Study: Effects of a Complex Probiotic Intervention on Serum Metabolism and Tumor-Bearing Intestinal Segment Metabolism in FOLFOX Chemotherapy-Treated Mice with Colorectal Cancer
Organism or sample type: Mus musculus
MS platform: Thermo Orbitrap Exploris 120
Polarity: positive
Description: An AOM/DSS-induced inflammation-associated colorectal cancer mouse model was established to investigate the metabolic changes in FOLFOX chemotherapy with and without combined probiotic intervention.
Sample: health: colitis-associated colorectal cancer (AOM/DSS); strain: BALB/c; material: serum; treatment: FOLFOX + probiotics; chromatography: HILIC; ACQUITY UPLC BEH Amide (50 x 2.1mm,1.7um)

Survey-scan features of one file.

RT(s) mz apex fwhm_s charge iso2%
112 112.964 1.0e6 3 - -
112 385.275 9.1e5 4 - -
112 122.071 8.5e5 6 - -
112 827.663 7.4e5 4 - -
112 279.159 5.4e5 4 - -
113 619.479 2.6e6 5 1 -
113 497.295 1.9e6 3 - -
113 1077.688 1.7e6 6 1 -
113 551.314 1.4e6 3 - -
113 566.416 1.3e6 4 - -
113 479.332 1.1e6 3 - -
113 564.248 1.1e6 4 - -
113 124.086 9.3e5 4 - -
113 120.853 6.9e5 3 - -
113 199.999 5.2e5 4 - -
113 98.975 5.2e5 5 - -
113 90.091 5.0e5 5 - -
113 412.305 4.8e5 3 - -
113 361.274 3.7e5 3 - -
113 1069.625 3.4e6 3 1 28
113 274.183 3.2e6 3 - -
113 771.429 2.5e6 3 - -
113 569.389 2.1e6 3 - -
113 1105.720 2.0e6 4 1 -
113 118.298 1.9e6 3 - -
113 111.055 1.8e6 7 - -
113 1061.658 1.5e6 3 1 -
113 276.199 1.2e6 4 - -
113 115.520 1.1e6 2 - -
113 142.086 9.3e5 6 - -
113 115.631 6.3e5 2 - -
114 719.568 3.3e6 5 1 -
114 116.415 3.3e6 4 - -
114 1025.655 2.7e6 3 1 -
114 480.308 1.9e6 4 - -
115 717.553 3.3e6 4 - -
115 121.412 2.8e6 3 - -
115 1073.751 2.1e6 3 1 -
115 622.337 1.8e6 2 - -
115 86.096 9.6e5 9 - -
115 121.524 8.2e5 3 - -
115 478.291 2.9e6 4 1 -
115 118.634 2.8e6 4 - -
115 928.590 2.4e6 3 - -
115 1059.732 2.1e6 3 - -
115 118.746 1.6e6 3 - -
115 316.248 1.2e6 3 - -
116 470.385 3.1e6 4 - -
116 100.511 3.1e6 3 - -
116 507.364 2.8e6 4 - -
116 116.639 2.1e6 3 - -
116 625.517 2.1e6 3 - -
116 131.094 2.1e6 5 - -
116 721.582 1.9e6 4 - -
116 1048.882 1.1e6 3 - -
116 504.345 1.1e6 5 - -
116 131.344 9.5e5 3 - -
117 116.303 2.0e6 3 - -
117 464.336 1.7e6 3 - -
117 131.218 1.4e6 3 - -
117 1053.685 1.4e6 3 - -
117 131.091 9.0e5 3 - -
117 468.370 7.4e5 5 - -
117 859.530 2.4e6 3 - -
117 116.079 1.8e6 3 - -
118 599.501 3.2e6 3 - -
118 479.332 2.7e6 5 - -
118 113.077 2.3e6 3 - -
119 1037.655 2.5e6 3 - -
119 124.336 1.2e6 3 - -
119 124.086 2.5e6 5 - -
119 937.685 2.3e6 3 - -
119 104.107 2.0e6 7 - -
119 113.514 1.4e6 3 - -
119 127.031 1.3e6 3 - -
120 496.630 3.4e6 4 - -
120 594.306 2.7e6 4 - -
120 1003.157 2.5e6 2 2 -
120 1029.628 2.0e6 3 1 -
120 438.321 1.7e6 5 - -
120 496.036 1.6e6 6 - -
120 110.521 8.5e5 3 - -
120 247.920 7.4e5 3 - -
121 575.503 3.4e6 2 - -
121 510.392 3.0e6 3 1 -
121 515.312 2.9e6 3 - -
121 1001.652 2.5e6 3 - -
121 124.210 1.8e6 4 - -
121 507.324 1.5e6 3 - -
121 836.539 1.0e6 2 - -
121 554.391 2.5e6 5 - -
122 500.277 3.2e6 3 - -
122 746.374 2.7e6 2 - -
122 506.361 2.4e6 3 - -
122 955.578 1.5e6 3 - -
122 574.316 1.4e6 3 - -
122 705.584 1.3e6 5 - -
122 971.608 1.1e6 3 1 -
122 582.321 8.5e5 3 - -
122 138.043 7.1e5 6 - -
122 689.558 4.3e5 3 - -
123 575.124 3.2e6 4 1 -
123 782.569 2.5e6 8 1 -
123 559.151 2.1e6 4 - -
123 516.249 1.9e6 3 1 -
123 436.282 1.8e6 3 - -
123 504.343 1.4e6 2 - -
123 490.291 1.3e6 3 1 -
123 813.683 1.2e6 6 - -
123 506.263 1.1e6 3 - -
123 313.273 1.0e6 3 - -
123 743.500 8.3e5 3 - -
123 547.357 8.2e5 4 - -
123 744.355 7.2e5 3 - -
123 563.332 6.0e5 4 - -
123 171.149 5.6e5 34 - -
123 921.591 5.5e5 3 - -
123 88.076 5.0e5 10 - -
123 759.637 3.4e5 3 - -
123 570.458 3.0e5 8 - -
123 729.589 2.7e5 5 - -
123 606.294 2.5e5 3 - -
123 684.204 2.4e5 8 - -
123 772.584 2.3e5 5 - -
123 833.515 2.2e5 3 - -
123 130.086 2.0e5 8 - -
123 810.600 3.1e6 7 1 21
123 907.578 3.1e6 3 - -
123 760.583 3.0e6 8 1 10
123 492.249 2.7e6 3 - -
123 834.601 2.4e6 7 1 -
123 480.344 2.0e6 3 1 -
123 231.141 1.5e6 3 - -
123 540.367 1.1e6 3 - -
123 508.412 1.1e6 3 - -
123 784.583 1.0e6 7 1 -
123 466.292 1.0e6 3 - -
123 584.370 7.8e5 3 - -
123 466.327 6.4e5 3 - -
123 929.554 6.2e5 3 - -
123 538.385 5.8e5 4 1 -
123 558.319 5.6e5 3 - -
123 452.277 5.2e5 3 - -
123 310.201 4.3e5 3 - -
123 811.667 3.8e5 4 - -
123 672.910 2.6e5 6 - -
123 84.286 2.6e5 7 - -
123 628.499 2.2e5 6 - -
123 588.365 2.1e5 3 - -
123 796.526 1.9e5 6 - -
123 725.556 1.8e5 7 - -
124 174.103 1.4e6 7 - -
124 479.229 9.7e5 5 1 -
124 925.518 9.2e5 3 1 -
124 927.533 7.1e5 3 - -
124 402.321 5.5e5 4 1 -
124 279.159 4.5e5 58 - -
124 114.091 2.6e5 34 - -
124 188.128 2.6e5 5 - -
124 632.314 2.0e5 3 - -
124 833.589 1.9e5 6 - -
124 526.431 1.6e5 19 - -
124 199.180 1.3e5 38 - -
124 149.071 1.2e5 32 - -
125 288.217 2.6e6 3 1 -
125 100.039 7.6e5 21 - -
125 315.134 7.0e5 4 - -
125 658.287 6.1e5 3 1 -
125 102.128 5.9e5 7 - -
125 274.274 5.4e5 34 - -
125 785.514 4.6e5 3 - -
125 149.023 4.6e5 34 - -
125 462.335 4.4e5 3 - -
125 211.039 3.8e5 7 - -
125 566.323 3.1e5 5 - -
125 920.586 3.0e5 3 - -
125 72.081 2.7e5 33 - -
125 101.071 2.4e5 32 - -
125 622.291 2.2e5 3 - -
125 464.277 2.1e5 3 - -
125 92.037 1.8e5 34 - -
125 614.485 1.8e5 16 - -
125 828.553 9.9e4 5 - -
125 454.328 1.9e6 3 1 9
125 240.102 1.9e6 5 1 -
125 440.313 9.7e5 3 - -
125 410.290 5.5e5 3 - -
125 324.061 3.6e5 3 - -
125 186.112 3.4e5 4 - -
125 694.924 2.6e5 7 - -
125 128.071 2.6e5 19 - -
125 672.409 2.6e5 7 - -
125 140.118 2.3e5 32 - -
125 385.342 2.1e5 3 - -
125 248.131 1.8e5 5 - -
125 606.319 1.7e5 3 - -
125 166.086 1.6e5 5 - -
125 188.023 1.3e5 6 - -
125 146.081 1.2e5 3 - -
125 195.061 9.9e4 5 - -
